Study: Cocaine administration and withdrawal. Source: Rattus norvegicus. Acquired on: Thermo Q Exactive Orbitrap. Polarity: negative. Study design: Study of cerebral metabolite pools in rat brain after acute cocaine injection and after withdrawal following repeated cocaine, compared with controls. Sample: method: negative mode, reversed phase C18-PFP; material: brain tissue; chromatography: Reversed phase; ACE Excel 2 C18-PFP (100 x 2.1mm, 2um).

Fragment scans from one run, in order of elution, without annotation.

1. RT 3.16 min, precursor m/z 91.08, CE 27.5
|mass|int|
|---|---|
|90.98|1.00|
|58.93|0.06|
|71.00|0.06|
|88.90|0.03|

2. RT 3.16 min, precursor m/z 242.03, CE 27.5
|mass|int|
|---|---|
|224.86|1.00|
|226.02|0.07|
|223.22|0.03|

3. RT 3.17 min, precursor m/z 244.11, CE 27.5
|mass|int|
|---|---|
|226.94|1.00|
|226.13|0.14|
|227.86|0.06|
|198.93|0.04|
|200.06|0.04|
|200.93|0.03|
|225.04|0.03|

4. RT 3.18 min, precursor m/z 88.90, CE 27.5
|mass|int|
|---|---|
|88.90|1.00|
|87.95|0.07|

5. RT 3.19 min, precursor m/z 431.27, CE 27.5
|mass|int|
|---|---|
|351.22|1.00|
|319.17|0.57|
|349.16|0.35|
|352.25|0.25|
|305.18|0.13|
|320.22|0.11|
|273.23|0.11|
|275.09|0.10|
|350.15|0.09|
|413.15|0.05|
|287.24|0.04|
|244.00|0.04|
|300.44|0.04|
|387.18|0.04|
|243.13|0.03|
|316.97|0.03|

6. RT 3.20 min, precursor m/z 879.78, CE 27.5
|mass|int|
|---|---|
|772.19|1.00|
|862.13|0.62|
|870.58|0.52|
|797.71|0.52|
|773.17|0.27|
|871.30|0.27|
|789.15|0.25|
|821.13|0.22|
|861.33|0.22|
|798.59|0.14|
|857.64|0.11|
|807.29|0.10|
|856.67|0.09|
|847.77|0.09|
|758.28|0.09|
|806.38|0.07|
|790.21|0.07|
|804.38|0.07|

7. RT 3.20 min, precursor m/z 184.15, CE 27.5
|mass|int|
|---|---|
|138.99|1.00|
|165.02|0.77|
|88.98|0.45|
|141.02|0.25|
|167.14|0.20|
|153.07|0.18|
|96.83|0.14|
|109.04|0.13|
|91.96|0.13|
|101.12|0.13|
|154.49|0.11|
|165.96|0.10|
|155.13|0.07|
|122.33|0.07|
|151.16|0.06|
|73.13|0.06|
|74.08|0.05|
|122.95|0.04|

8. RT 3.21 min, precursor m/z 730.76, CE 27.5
|mass|int|
|---|---|
|686.57|1.00|
|712.89|0.97|
|711.96|0.90|
|656.80|0.79|
|685.28|0.68|
|568.57|0.54|
|577.43|0.53|
|687.41|0.52|
|717.99|0.52|
|574.23|0.52|
|708.82|0.47|
|610.93|0.43|
|617.60|0.42|
|670.75|0.41|
|619.83|0.41|
|709.45|0.36|
|464.19|0.35|
|720.66|0.34|

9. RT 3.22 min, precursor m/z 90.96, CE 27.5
|mass|int|
|---|---|
|90.90|1.00|
|70.90|0.09|
|59.04|0.04|
|88.91|0.03|

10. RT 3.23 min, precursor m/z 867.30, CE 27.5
|mass|int|
|---|---|
|803.15|1.00|
|802.39|0.72|
|793.77|0.58|
|845.78|0.42|
|844.83|0.35|
|836.19|0.22|
|858.13|0.20|
|804.17|0.19|
|496.40|0.15|
|849.32|0.15|
|837.16|0.14|
|780.53|0.14|
|846.55|0.12|
|594.23|0.11|
|799.10|0.10|
|772.15|0.09|
|794.97|0.08|
|771.43|0.08|

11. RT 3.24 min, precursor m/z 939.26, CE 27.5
|mass|int|
|---|---|
|733.13|1.00|
|906.80|0.79|
|392.23|0.63|
|734.11|0.41|
|826.34|0.29|
|393.29|0.27|
|907.70|0.26|
|827.49|0.18|
|742.47|0.15|
|922.37|0.14|
|905.98|0.12|
|739.66|0.12|
|920.54|0.11|
|916.73|0.11|
|841.13|0.09|
|928.60|0.08|
|915.89|0.08|
|662.24|0.08|

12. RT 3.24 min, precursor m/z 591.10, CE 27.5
|mass|int|
|---|---|
|470.29|1.00|
|581.36|0.57|
|400.17|0.53|
|471.38|0.30|
|574.25|0.29|
|559.45|0.18|
|572.19|0.15|
|568.57|0.13|
|500.40|0.13|
|573.21|0.12|
|575.18|0.12|
|558.49|0.11|
|398.30|0.09|
|192.18|0.08|
|533.25|0.08|
|468.53|0.07|
|383.22|0.06|
|247.03|0.06|
